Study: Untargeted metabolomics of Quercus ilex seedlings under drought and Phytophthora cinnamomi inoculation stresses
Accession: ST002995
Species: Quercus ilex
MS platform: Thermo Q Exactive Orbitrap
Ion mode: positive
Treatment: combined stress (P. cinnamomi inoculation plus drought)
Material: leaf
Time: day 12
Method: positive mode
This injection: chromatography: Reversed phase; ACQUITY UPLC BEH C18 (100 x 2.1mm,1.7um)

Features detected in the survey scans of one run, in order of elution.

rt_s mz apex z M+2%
68 294.1545 8.0e6 1 -
68 276.1440 1.3e6 1 -
68 192.1228 1.0e6 - -
69 221.5362 8.1e5 2 -
70 129.0545 6.8e6 - -
70 390.1391 4.8e6 1 3
70 362.1078 3.7e6 1 -
70 711.1374 2.1e6 1 -
70 343.0657 1.6e6 1 47
70 317.0865 1.0e6 1 -
71 170.0810 3.0e6 1 -
71 443.9980 2.4e6 1 -
71 223.9795 1.6e6 - -
71 361.0761 1.1e6 1 -
71 248.1126 9.5e5 - -
71 210.0734 8.5e5 - -
72 221.0918 2.4e6 1 -
72 107.0521 1.2e6 - -
72 172.0966 8.7e5 - -
72 203.0813 8.2e5 - -
73 102.9701 1.7e6 - -
73 190.1071 1.0e6 - -
74 220.0813 1.9e6 - -
74 225.0366 9.3e5 - -
75 201.0732 6.6e6 1 -
75 935.0777 2.0e6 1 16
75 120.9807 9.5e5 - -
78 131.0701 1.5e6 - -
80 111.0231 1.4e6 - -
80 289.0891 1.3e6 - -
82 129.0544 5.9e6 - -
83 227.0912 5.9e6 1 -
83 267.0836 1.4e6 1 -
83 802.1093 1.1e6 1 -
83 209.0807 1.0e6 1 -
83 767.0720 8.0e5 1 -
86 173.0780 2.6e6 - -
86 151.0963 9.2e5 - -
87 206.1021 9.1e5 - -
87 867.2123 1.1e6 1 17
88 129.0545 5.4e6 - -
88 286.0919 3.1e6 1 -
88 144.9973 1.1e6 - -
90 116.9858 2.5e6 - -
90 159.1126 1.2e6 - -
90 120.9807 1.0e6 - -
91 102.9701 2.1e6 - -
92 158.0810 1.7e6 1 -
93 166.0497 2.0e6 1 -
93 140.0704 8.4e5 - -
93 156.1017 8.4e5 - -
94 100.1119 2.6e6 1 -
95 229.0316 1.2e6 - -
96 298.0919 1.1e6 - -
96 172.0966 1.0e6 - -
97 120.9807 1.1e6 - -
99 345.0813 4.3e6 1 2
100 383.1445 3.3e6 1 -
101 121.0074 8.4e5 - -
103 156.0653 4.7e6 1 -
103 182.0288 8.7e5 - -
105 141.0521 1.3e6 - -
106 596.1475 1.6e6 - -
109 144.0654 1.7e6 1 -
109 244.2017 1.3e6 1 -
110 172.9921 9.1e5 - -
110 116.9858 2.5e6 - -
111 179.0701 1.6e6 1 -
112 159.0129 3.2e6 1 -
112 167.9713 2.1e6 - -
112 399.1258 2.1e6 1 -
112 394.1704 1.1e6 1 -
112 120.9807 1.1e6 - -
112 167.0701 1.1e6 - -
113 149.9609 6.8e6 1 -
113 137.0596 3.2e6 1 -
113 103.0541 1.3e6 1 -
114 305.0654 2.6e6 1 5
114 298.0919 9.9e5 1 -
118 595.1442 5.0e6 - -
118 113.9636 1.4e6 - -
119 187.0078 9.4e5 - -
119 183.0652 9.6e5 1 -
121 319.0997 8.2e5 - -
123 210.1122 8.0e5 - -
124 303.1048 1.7e6 1 -
125 139.0752 2.0e6 1 -
125 116.9718 9.2e5 - -
126 161.9694 1.6e6 - -
128 339.1911 1.0e6 1 -
130 177.9557 1.7e6 - -
130 131.9502 1.1e6 - -
130 191.9714 9.4e5 - -
131 145.0858 6.0e6 1 -
131 127.0752 2.0e6 1 -
131 190.1435 1.2e6 1 -
131 120.9807 1.1e6 - -
131 120.9660 9.9e5 - -
132 167.0676 4.5e6 1 -
132 229.9271 2.0e6 - -
